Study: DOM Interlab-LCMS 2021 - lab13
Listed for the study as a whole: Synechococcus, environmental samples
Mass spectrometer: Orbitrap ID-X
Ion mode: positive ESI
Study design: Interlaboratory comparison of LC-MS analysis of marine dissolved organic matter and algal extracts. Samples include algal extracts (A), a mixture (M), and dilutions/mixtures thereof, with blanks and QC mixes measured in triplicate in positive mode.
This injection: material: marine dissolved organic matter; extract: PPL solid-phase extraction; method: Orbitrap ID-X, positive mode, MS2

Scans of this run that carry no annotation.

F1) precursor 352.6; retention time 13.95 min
352.6/100.0%
338.5/61.9%
292.5/35.3%
173.5/22.7%
195.3/12.7%
335.6/11.7%
89.1/11.2%
310.5/10.5%
293.5/9.9%
339.6/7.8%
133.2/7.6%
71.2/5.6%
123.2/5.5%
109.2/4.8%
320.4/4.8%
95.2/4.7%
137.2/4.4%
147.0/4.4%
100.8/4.2%
256.3/4.2%
73.0/3.9%

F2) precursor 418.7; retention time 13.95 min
201.3/100.0%
171.3/99.1%
81.2/97.5%
401.6/58.3%
129.2/45.0%
183.3/33.7%
111.2/29.2%
147.2/26.6%
127.2/22.8%
183.3/21.3%
89.1/18.1%
89.1/18.1%
165.3/16.8%
401.7/16.6%
329.5/16.1%
227.4/15.8%
101.2/14.8%
109.2/12.8%
146.9/12.5%
184.8/7.5%
146.8/7.4%
89.0/7.2%

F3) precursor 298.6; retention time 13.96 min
298.6/100.0%
298.6/57.3%
173.5/49.3%
258.5/17.6%
228.5/10.8%
109.2/7.0%
57.1/6.6%
87.1/6.0%
81.0/5.5%
231.0/5.0%
294.0/4.5%
275.8/4.4%
62.8/4.3%
205.2/4.3%
79.3/4.2%
91.3/4.1%
170.9/4.1%
83.2/4.0%
70.4/4.0%
266.7/3.9%
97.2/3.9%
70.9/3.8%

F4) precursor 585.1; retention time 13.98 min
89.1/100.0%
133.2/78.2%
371.6/68.3%
585.1/40.9%
568.0/39.8%
177.3/28.7%
569.0/17.1%
372.6/12.5%
85.2/9.3%
130.2/9.3%
173.5/8.6%
285.6/5.9%
221.4/5.4%
87.1/5.4%
134.2/5.1%
327.5/4.7%
329.6/4.2%
283.5/3.5%

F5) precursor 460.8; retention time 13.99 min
429.7/100.0%
351.6/82.3%
319.6/70.3%
383.7/63.2%
173.5/47.9%
231.4/47.9%
189.3/45.2%
245.4/39.3%
347.6/38.1%
203.3/32.5%
217.4/32.0%
121.2/29.5%
109.2/27.5%
379.7/26.9%
329.6/26.8%
95.2/26.2%
135.3/26.2%
185.3/26.0%
259.4/25.2%
393.7/18.7%
430.8/17.1%
419.7/16.2%

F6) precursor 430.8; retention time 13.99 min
349.6/100.0%
367.6/91.1%
381.7/52.7%
331.6/34.4%
350.6/17.5%
321.6/16.4%
368.7/14.6%
109.2/14.0%
95.2/13.2%
173.5/13.0%
121.2/9.2%
382.7/9.1%
81.2/9.0%
311.6/8.1%
363.6/7.3%
332.6/7.0%
97.2/6.5%
313.6/6.0%
83.2/5.9%
413.7/4.9%
353.7/4.5%
430.8/3.5%

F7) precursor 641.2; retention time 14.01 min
283.5/100.0%
284.5/87.8%
173.5/51.6%
285.6/8.1%
372.6/6.4%
311.6/5.9%
182.3/5.1%
172.7/4.8%
614.6/4.7%
304.7/4.7%
354.6/4.7%
116.0/4.4%
135.2/4.4%
139.4/4.4%
250.8/4.3%
180.9/4.2%
78.5/4.0%

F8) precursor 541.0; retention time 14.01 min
89.1/100.0%
133.2/76.9%
328.5/48.7%
327.5/48.6%
524.9/43.7%
177.3/24.0%
173.5/20.8%
134.2/20.6%
71.2/13.8%
90.2/13.1%
130.2/11.9%
329.5/10.8%
371.6/9.6%
525.9/8.0%
239.4/7.6%
85.2/7.0%
283.5/6.7%
178.3/6.7%
493.9/4.7%
443.8/3.9%
415.7/3.5%

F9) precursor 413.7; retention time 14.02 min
413.7/100.0%
349.6/33.5%
95.2/25.6%
331.6/22.4%
363.6/22.1%
308.6/20.9%
367.6/17.3%
81.2/17.0%
109.2/13.9%
350.6/12.6%
321.6/12.5%
137.3/11.8%
347.6/11.4%
173.5/10.7%
173.5/10.3%
413.7/9.6%
123.2/9.6%
69.1/9.6%
413.7/6.5%
352.3/6.0%
327.1/5.8%
169.0/5.6%

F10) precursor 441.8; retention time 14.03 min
159.2/100.0%
381.7/70.8%
95.2/29.0%
265.5/23.9%
109.2/20.6%
382.7/19.7%
343.5/17.5%
97.2/17.4%
81.2/16.9%
121.2/15.9%
83.2/15.5%
69.1/15.4%
173.5/11.3%
149.3/10.7%
441.8/10.3%
67.1/10.0%
89.1/8.8%
247.5/8.3%
133.2/7.5%
401.5/5.1%
405.7/4.2%
381.7/3.9%

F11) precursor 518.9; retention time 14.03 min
159.2/100.0%
381.7/55.5%
382.7/19.4%
160.2/8.6%
265.5/6.2%
441.8/4.9%

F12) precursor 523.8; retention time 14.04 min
523.8/100.0%
463.8/41.9%
464.8/16.4%
365.6/8.7%
403.7/6.3%
381.7/5.4%
366.6/2.8%
327.6/2.6%
163.2/2.6%
173.5/2.2%
181.2/2.0%
404.7/1.9%
159.2/1.8%
382.7/1.4%

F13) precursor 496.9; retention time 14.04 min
89.1/100.0%
133.2/64.4%
283.5/56.6%
284.5/50.4%
480.9/46.4%
177.3/19.6%
134.2/16.8%
90.2/16.1%
71.2/12.6%
481.9/12.3%
285.5/7.5%
178.3/7.1%
85.2/6.8%
239.4/5.2%
195.3/5.2%
286.6/4.5%
457.8/4.4%
83.2/4.4%
327.5/4.3%
146.8/3.4%

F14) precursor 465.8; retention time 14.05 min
465.8/100.0%
465.8/14.7%
173.5/5.1%
239.4/4.4%
133.2/2.7%
89.1/2.7%
429.8/2.0%
81.2/1.6%
435.8/1.5%
87.1/1.3%
343.5/1.3%
167.3/1.3%
283.5/1.3%
389.7/1.2%
433.8/1.1%
123.2/1.0%
211.4/1.0%
97.2/1.0%
397.7/1.0%
401.7/1.0%
197.2/0.8%
167.1/0.8%

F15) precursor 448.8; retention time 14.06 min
229.4/100.0%
215.3/56.5%
245.4/35.0%
407.7/27.6%
173.5/20.2%
259.4/18.9%
361.7/9.3%
277.4/7.2%
230.4/6.8%
125.2/6.1%
69.1/4.9%
109.2/4.6%
201.3/4.2%
189.3/4.2%
203.3/4.1%
89.1/4.0%
85.2/3.8%
111.2/3.7%
430.8/3.5%

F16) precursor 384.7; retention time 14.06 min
338.7/100.0%
339.7/22.2%
321.6/20.3%
97.2/12.7%
83.2/11.6%
303.6/11.5%
69.1/10.8%
95.2/10.0%
81.2/7.6%
135.3/6.8%
71.2/6.1%
121.2/5.9%
111.2/5.5%
109.2/4.9%
114.2/4.6%
128.2/4.6%
322.6/4.4%
149.3/4.2%

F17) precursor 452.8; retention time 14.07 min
89.1/100.0%
239.4/80.8%
436.8/75.8%
133.2/71.2%
240.4/45.3%
134.2/24.5%
90.2/20.2%
71.2/18.8%
85.2/13.8%
437.8/12.2%
177.3/11.3%
173.5/7.4%
151.2/6.5%
195.3/6.2%
419.7/6.0%
241.4/5.4%
130.2/5.1%
83.2/4.8%
283.5/4.7%

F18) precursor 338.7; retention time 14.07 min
338.7/100.0%
83.2/36.9%
69.1/35.3%
97.2/32.2%
321.6/29.5%
303.6/23.4%
81.2/21.7%
95.2/19.6%
71.2/16.9%
135.3/14.9%
111.2/13.3%
109.2/12.0%
114.2/11.5%
149.3/11.1%
121.2/10.5%
100.2/10.5%
85.2/9.8%

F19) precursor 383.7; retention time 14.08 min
338.7/100.0%
321.6/19.3%
303.6/11.5%
97.2/11.2%
343.5/9.8%
83.2/9.7%
69.1/9.4%
95.2/7.6%
111.2/6.3%
135.3/6.2%
109.2/6.1%
81.2/5.7%
71.2/5.7%
128.2/5.6%
121.2/5.4%
149.3/5.0%
114.2/4.5%

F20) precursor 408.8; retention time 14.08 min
89.1/100.0%
195.3/89.5%
391.7/76.0%
133.2/49.9%
71.2/19.4%
392.7/15.7%
85.2/14.2%
177.3/11.5%
130.2/10.4%
151.2/9.2%
196.3/6.8%
107.2/6.3%
90.2/3.7%
285.6/3.7%
97.2/3.3%

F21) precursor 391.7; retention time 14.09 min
89.1/100.0%
195.3/43.2%
133.2/40.6%
71.2/26.6%
391.7/20.0%
85.2/16.1%
151.2/12.9%
173.5/12.6%
149.2/8.9%
177.3/8.0%
87.1/7.1%
107.2/6.6%
73.1/5.5%
227.4/5.0%
130.2/4.2%
90.2/3.3%
69.1/3.3%
359.7/3.2%

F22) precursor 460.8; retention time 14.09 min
203.3/100.0%
125.2/52.5%
287.5/52.1%
217.4/49.2%
429.7/33.2%
273.5/27.9%
245.4/23.3%
121.2/23.1%
139.2/21.4%
97.2/21.2%
185.3/21.0%
111.2/19.3%
157.3/18.6%
69.1/16.3%
231.4/15.9%
189.3/15.8%
443.8/15.2%
393.7/14.6%
191.4/13.7%
430.8/9.0%
361.7/7.7%
383.7/5.4%

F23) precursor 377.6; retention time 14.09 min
261.4/100.0%
345.6/29.7%
195.3/26.1%
377.6/25.7%
89.1/25.4%
191.3/19.4%
231.4/16.5%
85.1/15.9%
262.4/14.2%
135.3/12.8%
133.2/12.7%
153.3/9.1%
151.2/8.5%
95.2/7.4%
377.7/7.0%
173.5/6.3%
69.1/5.8%

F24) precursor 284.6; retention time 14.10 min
284.6/100.0%
284.6/12.5%
173.5/11.4%
173.5/9.2%
173.0/5.0%
130.6/5.0%
267.6/4.9%
159.9/4.7%
240.1/4.7%
119.4/4.6%
58.0/4.5%
91.8/4.5%
143.3/4.5%
58.5/4.4%
135.2/4.4%

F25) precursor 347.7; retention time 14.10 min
89.1/100.0%
151.2/45.6%
71.2/30.9%
133.2/22.0%
85.2/18.0%
130.2/10.9%
107.2/5.1%

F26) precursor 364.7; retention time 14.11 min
89.1/100.0%
151.2/93.5%
347.7/43.8%
133.2/30.0%
71.2/23.7%
85.2/16.2%
348.7/11.4%
152.3/5.5%
130.2/5.4%
107.2/5.2%
90.2/3.7%
285.6/3.0%

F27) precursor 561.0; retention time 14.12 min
561.1/100.0%
269.5/24.7%
255.5/13.8%
207.3/12.8%
560.9/10.7%
311.4/10.1%
173.5/10.0%
271.5/9.8%
173.5/9.6%
221.4/8.3%
343.5/7.7%
121.2/7.5%
133.2/7.0%
135.3/6.4%
136.2/6.3%
141.9/6.2%
123.2/6.0%
241.5/5.9%
93.2/5.6%
146.9/5.5%
460.4/5.1%
402.4/5.0%

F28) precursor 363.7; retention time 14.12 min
89.1/100.0%
151.2/95.5%
347.7/55.4%
133.2/29.4%
71.2/22.2%
85.2/15.7%
130.2/12.5%
107.2/5.3%
173.5/4.3%

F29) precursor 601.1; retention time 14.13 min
89.1/100.0%
415.7/89.1%
133.2/82.7%
215.3/65.6%
295.4/51.6%
256.4/41.4%
601.1/39.2%
471.7/35.2%
173.5/32.2%
135.2/27.3%
177.3/23.0%
416.7/17.6%
560.1/15.2%
161.3/10.5%
189.2/8.5%
371.6/8.1%
130.2/6.5%
90.2/6.4%
584.0/6.3%
327.5/5.8%
561.1/5.7%
131.2/5.6%

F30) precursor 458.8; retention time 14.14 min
409.7/100.0%
391.7/52.8%
95.2/49.1%
359.7/48.4%
363.7/47.1%
215.4/43.4%
377.7/37.6%
229.4/35.9%
109.2/33.5%
81.2/30.6%
410.7/29.2%
349.7/24.4%
123.2/24.0%
83.2/23.0%
373.7/22.1%
121.2/19.4%
392.7/19.1%
97.2/19.0%
135.3/17.5%
331.6/17.2%
308.6/16.7%
151.3/15.3%

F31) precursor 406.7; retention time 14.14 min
406.7/100.0%
360.7/50.0%
173.5/20.6%
375.7/14.8%
361.7/12.1%
347.6/9.4%
89.1/9.1%
133.2/8.7%
195.3/6.8%
109.2/6.2%
123.2/6.1%
97.2/5.6%
146.8/4.7%
88.2/4.7%
233.5/4.5%
241.5/4.3%
173.5/4.3%
123.2/4.2%
283.6/4.2%
76.4/4.2%
300.5/4.1%
141.0/3.9%

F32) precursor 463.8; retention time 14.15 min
463.8/100.0%
328.6/18.8%
272.5/14.5%
173.5/13.7%
271.5/12.3%
327.6/6.8%
173.5/4.8%
302.5/4.0%
95.2/3.9%
463.8/3.7%
135.3/3.3%
129.2/2.7%
463.8/2.6%
81.2/2.5%
445.8/2.4%
175.9/2.3%
107.2/2.3%
203.6/2.2%
93.3/2.2%
101.0/2.1%
232.9/2.1%
117.3/2.1%

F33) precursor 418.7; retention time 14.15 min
201.3/100.0%
401.6/46.2%
129.2/45.8%
111.2/33.6%
147.2/30.8%
141.2/19.5%
183.3/18.1%
101.2/13.5%
329.5/12.9%
202.3/12.8%
127.2/11.5%
99.2/11.3%
402.6/11.0%
146.8/9.2%
146.9/8.7%
173.5/8.4%
255.4/7.4%
95.2/7.1%
178.9/6.4%
146.9/6.3%
356.8/5.2%
146.8/5.2%

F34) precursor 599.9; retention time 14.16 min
415.7/100.0%
89.1/86.6%
133.2/80.2%
311.4/46.6%
173.5/29.5%
599.9/29.3%
173.5/27.6%
177.3/22.4%
352.5/16.1%
143.1/15.7%
101.2/14.8%
560.1/13.5%
371.6/8.7%
130.2/8.1%
584.0/7.8%
221.4/7.6%
187.9/7.1%
511.0/7.0%
88.1/6.8%
95.2/6.8%
565.9/6.7%
490.6/6.6%

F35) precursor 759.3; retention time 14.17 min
283.5/100.0%
284.5/17.7%
173.5/12.6%
146.8/9.3%
500.8/8.3%
616.7/8.0%
133.2/7.8%
546.0/7.6%
146.8/7.4%
299.4/7.3%
352.6/7.2%
372.0/7.0%
146.9/6.9%
191.7/6.8%
296.6/6.8%
144.7/6.8%
227.3/6.7%
282.9/6.4%
109.2/6.2%
146.9/6.1%
138.8/5.7%
126.9/5.6%

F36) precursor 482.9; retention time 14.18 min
283.5/100.0%
89.1/66.7%
133.2/54.8%
177.3/18.1%
284.5/12.8%
130.2/8.0%
465.8/6.9%
482.9/6.5%
173.5/4.7%
195.3/4.3%
239.4/4.1%
134.2/3.4%

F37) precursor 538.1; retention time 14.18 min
282.6/100.0%
281.6/34.6%
538.1/34.4%
299.6/32.8%
283.6/21.8%
300.6/7.6%

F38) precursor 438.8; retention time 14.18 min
239.4/100.0%
89.1/43.4%
133.2/37.5%
240.4/8.0%
177.3/6.6%
151.2/5.1%
130.2/5.1%
173.5/4.0%
421.8/4.0%
195.3/3.4%

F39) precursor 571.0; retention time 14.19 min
371.6/100.0%
89.1/90.0%
133.2/85.4%
571.0/28.3%
177.3/24.9%
372.6/21.0%
173.5/16.6%
283.5/6.7%
87.1/5.3%
535.8/5.2%
134.2/5.0%
221.4/4.8%
327.5/4.7%
90.2/4.7%
536.8/4.1%
130.2/3.2%
109.2/3.1%

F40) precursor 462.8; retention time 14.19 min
271.5/100.0%
301.5/20.8%
272.5/13.9%
257.4/13.1%
327.6/11.7%
127.2/6.4%
149.3/6.2%
171.3/5.7%
245.4/4.9%
201.3/4.1%
71.2/3.6%
69.1/3.5%

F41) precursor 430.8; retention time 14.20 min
367.6/100.0%
349.6/61.9%
381.7/38.0%
173.5/34.7%
331.6/31.0%
368.7/27.2%
321.6/26.4%
95.2/19.3%
311.6/16.3%
350.6/13.8%
109.2/11.9%
363.6/11.6%
111.2/11.6%
135.3/11.5%
123.2/10.5%
69.1/9.0%
303.6/8.8%
430.7/8.1%
293.6/7.9%
430.8/6.4%
91.1/5.2%
351.2/4.7%

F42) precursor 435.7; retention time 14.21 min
435.7/100.0%
173.5/26.4%
87.1/13.6%
89.1/12.5%
133.2/7.7%
173.5/6.9%
239.4/5.5%
435.8/5.3%
173.5/5.2%
109.2/4.3%
259.2/3.6%
195.3/3.5%
250.1/3.3%
81.2/3.3%
97.7/3.1%
151.2/3.0%
304.9/2.9%
162.4/2.9%
101.2/2.9%
86.5/2.9%
97.2/2.9%
271.8/2.8%

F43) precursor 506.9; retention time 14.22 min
229.4/100.0%
299.5/86.2%
341.6/54.1%
506.9/38.1%
173.5/36.6%
506.9/34.2%
303.5/32.6%
173.5/30.0%
73.1/28.8%
342.6/25.0%
109.2/23.9%
230.4/23.4%
250.2/22.6%
243.4/22.0%
384.3/21.7%
351.9/20.2%
187.3/19.6%
301.1/19.5%
73.2/19.2%
125.2/19.1%
112.3/18.8%
275.4/18.8%

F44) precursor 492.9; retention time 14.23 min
201.3/100.0%
275.4/22.3%
173.5/21.9%
202.3/12.6%
169.3/9.4%
492.9/4.7%
143.2/4.4%
187.3/4.1%
111.2/3.8%
69.1/3.6%
276.4/3.3%
121.2/3.2%

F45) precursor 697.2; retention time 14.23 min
309.6/100.0%
173.5/41.0%
310.6/16.0%
89.1/10.9%
133.2/8.0%
311.6/6.8%
173.5/5.9%
127.9/4.8%
322.7/4.6%
423.3/4.3%
174.0/4.2%
235.4/3.9%
100.1/3.9%
129.0/3.7%
109.3/3.4%

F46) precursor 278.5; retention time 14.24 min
219.3/100.0%
166.3/38.8%
278.5/34.0%
151.2/16.6%
173.5/8.1%
201.2/4.6%

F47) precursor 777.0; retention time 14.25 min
355.4/100.0%
299.4/74.8%
371.5/55.2%
359.4/52.1%
285.3/46.6%
429.5/32.0%
356.4/31.3%
223.3/26.9%
225.3/22.0%
445.6/19.0%
114.2/18.6%
372.5/16.7%
360.4/16.1%
300.4/14.8%
167.2/13.5%
430.5/13.0%
190.3/11.2%
297.4/10.2%
382.4/9.2%
446.6/9.0%
373.4/8.2%
286.3/8.1%

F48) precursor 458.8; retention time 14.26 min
175.3/100.0%
143.2/79.2%
111.2/55.5%
269.5/36.5%
157.2/31.5%
129.2/23.0%
393.7/21.8%
69.1/19.7%
319.6/17.3%
95.2/17.2%
361.7/16.7%
125.2/16.6%
311.4/15.1%
109.2/14.0%
173.5/12.8%
81.2/11.9%
347.6/11.5%
121.2/11.2%
379.7/9.5%
443.8/8.4%
429.7/8.1%
425.8/7.8%

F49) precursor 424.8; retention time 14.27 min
343.5/100.0%
384.5/32.4%
239.4/26.9%
344.5/23.9%
375.7/22.7%
361.7/22.3%
173.5/21.4%
240.4/20.4%
89.1/18.4%
133.2/18.3%
385.5/13.3%
393.7/11.0%
123.2/10.2%
347.7/8.8%
95.2/8.7%
109.2/8.5%
409.7/7.4%
83.2/7.1%
121.2/7.1%
137.3/7.0%
111.2/6.8%
408.7/6.3%

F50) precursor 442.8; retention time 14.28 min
375.7/100.0%
188.3/71.2%
393.7/70.8%
173.5/62.5%
123.2/47.9%
205.3/36.6%
347.7/31.4%
411.8/30.9%
361.7/29.8%
109.2/26.3%
97.2/25.2%
343.5/24.0%
69.1/23.6%
83.2/22.5%
376.7/20.4%
81.2/19.8%
95.2/18.6%
425.8/17.2%
163.3/16.4%
155.3/15.9%
393.7/14.4%
107.2/13.5%

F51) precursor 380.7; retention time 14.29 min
195.3/100.0%
89.1/54.0%
133.2/34.5%
173.5/29.2%
151.2/7.5%
196.3/7.4%
363.7/5.9%
107.2/4.9%
177.3/4.7%
67.2/3.7%
71.2/3.6%
348.6/3.5%
152.1/3.5%
166.5/3.3%
216.1/3.2%
170.2/3.2%
264.5/3.2%
88.8/3.2%
82.9/3.1%
263.2/3.1%
226.9/3.0%

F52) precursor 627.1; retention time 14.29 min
283.5/100.0%
173.5/30.8%
284.5/21.8%
173.5/19.4%
89.1/11.3%
133.2/8.6%
95.2/8.4%
436.6/5.7%
197.1/5.3%
290.9/5.2%
362.7/5.1%
627.1/5.0%
209.5/5.0%
196.5/4.9%
452.0/4.8%
214.1/4.6%
155.4/4.5%
247.7/4.5%
468.7/4.3%

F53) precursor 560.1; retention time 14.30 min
560.1/100.0%
173.5/14.4%
269.5/4.3%
559.9/2.7%
519.8/2.6%
95.2/2.5%
560.0/2.2%
285.5/2.0%
135.3/1.8%
109.2/1.7%
89.1/1.7%
433.1/1.7%
467.4/1.7%
276.3/1.6%
496.3/1.6%
162.1/1.6%
159.4/1.6%
159.6/1.5%
400.6/1.5%
227.8/1.5%
259.3/1.5%
353.2/1.5%

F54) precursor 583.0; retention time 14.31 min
283.5/100.0%
284.5/27.0%
538.1/17.6%
282.6/17.4%
173.5/15.1%
281.6/9.9%
566.0/9.9%
299.6/8.0%
583.0/5.7%
173.5/4.9%
133.2/4.4%
282.6/4.2%
567.0/3.8%
539.1/3.7%
567.3/3.1%

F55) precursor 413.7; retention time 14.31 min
413.7/100.0%
331.6/24.3%
308.6/19.8%
321.6/13.6%
363.6/11.9%
173.5/11.5%
109.2/10.9%
195.3/9.1%
95.2/8.5%
69.1/7.2%
332.6/6.1%
123.2/5.9%
146.8/5.7%
165.3/5.7%
146.8/5.0%
179.3/5.0%
177.3/4.9%
146.9/4.8%
413.7/4.7%
104.0/4.5%
233.0/4.4%
131.2/4.3%

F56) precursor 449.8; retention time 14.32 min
449.8/100.0%
173.5/14.6%
283.5/11.2%
201.3/7.7%
202.3/6.6%
449.8/5.7%
95.2/4.2%
231.4/3.7%
449.7/3.7%
89.1/3.0%
157.0/2.6%
219.3/2.4%
239.4/2.4%
81.2/2.3%
386.7/2.3%
113.5/2.3%
83.1/2.2%
323.1/2.2%
94.0/2.0%

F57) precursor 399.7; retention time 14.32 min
399.7/100.0%
173.5/18.3%
359.5/6.2%
399.7/6.0%
384.2/5.8%
199.3/5.6%
73.0/4.4%
63.6/4.1%
187.5/4.1%
63.7/4.0%
77.5/4.0%
146.6/3.8%
71.2/3.8%
118.4/3.8%
190.2/3.8%
65.0/3.7%
106.0/3.7%
181.6/3.6%
205.7/3.4%

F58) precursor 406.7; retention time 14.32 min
227.4/100.0%
406.7/58.9%
173.5/33.6%
360.7/29.7%
375.7/25.0%
228.4/15.6%
291.5/14.4%
347.6/10.8%
89.1/10.4%
361.7/7.1%
81.2/4.5%
195.3/4.4%
149.4/4.2%
109.2/4.1%
133.5/3.9%
68.3/3.9%
69.7/3.8%
85.3/3.7%
188.0/3.6%
70.5/3.5%
74.1/3.5%
67.0/3.3%

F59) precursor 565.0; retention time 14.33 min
282.6/100.0%
310.6/92.4%
309.6/43.4%
299.6/41.3%
327.7/40.7%
309.6/39.5%
281.6/31.4%
173.5/14.6%
310.6/12.0%
565.0/10.2%
327.6/6.6%

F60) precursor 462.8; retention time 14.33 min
243.4/100.0%
229.4/64.8%
259.4/30.2%
173.5/15.3%
273.4/12.5%
173.5/8.8%
244.4/8.4%
327.6/7.0%
291.5/7.0%
230.4/5.9%
121.2/5.8%
139.2/5.3%
462.8/4.8%
313.5/4.8%
109.2/4.5%
81.2/4.3%
71.2/4.0%
422.0/3.1%

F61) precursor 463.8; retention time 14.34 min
463.8/100.0%
173.5/14.9%
243.4/9.3%
244.4/7.8%
463.8/7.0%
229.4/6.5%
230.4/6.3%
463.8/3.2%
260.4/2.7%
388.4/2.7%
97.2/2.7%
232.9/2.5%
407.6/2.4%
259.4/2.4%
84.5/2.1%
74.5/2.1%
88.0/2.1%
92.4/2.1%
114.7/2.1%
203.3/2.0%
100.5/1.9%
94.7/1.9%

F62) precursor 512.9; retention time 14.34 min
327.5/100.0%
89.1/73.5%
133.2/72.9%
173.5/21.6%
177.3/17.1%
328.5/15.8%
512.9/14.8%
283.5/13.3%
495.9/7.3%
130.2/5.4%
239.4/5.0%
496.9/4.2%
221.4/3.9%
512.9/3.2%
134.2/3.2%

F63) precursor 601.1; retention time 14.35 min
89.1/100.0%
133.2/81.2%
415.7/68.8%
601.1/40.3%
177.3/30.8%
173.5/28.8%
560.1/26.2%
416.7/17.0%
561.1/15.9%
371.6/12.0%
584.0/10.5%
90.2/6.1%
566.4/5.6%
93.1/5.2%
283.5/5.2%
327.5/5.2%
265.4/4.9%
425.4/4.8%
280.9/4.7%
134.2/4.6%
88.4/4.5%
262.6/4.5%
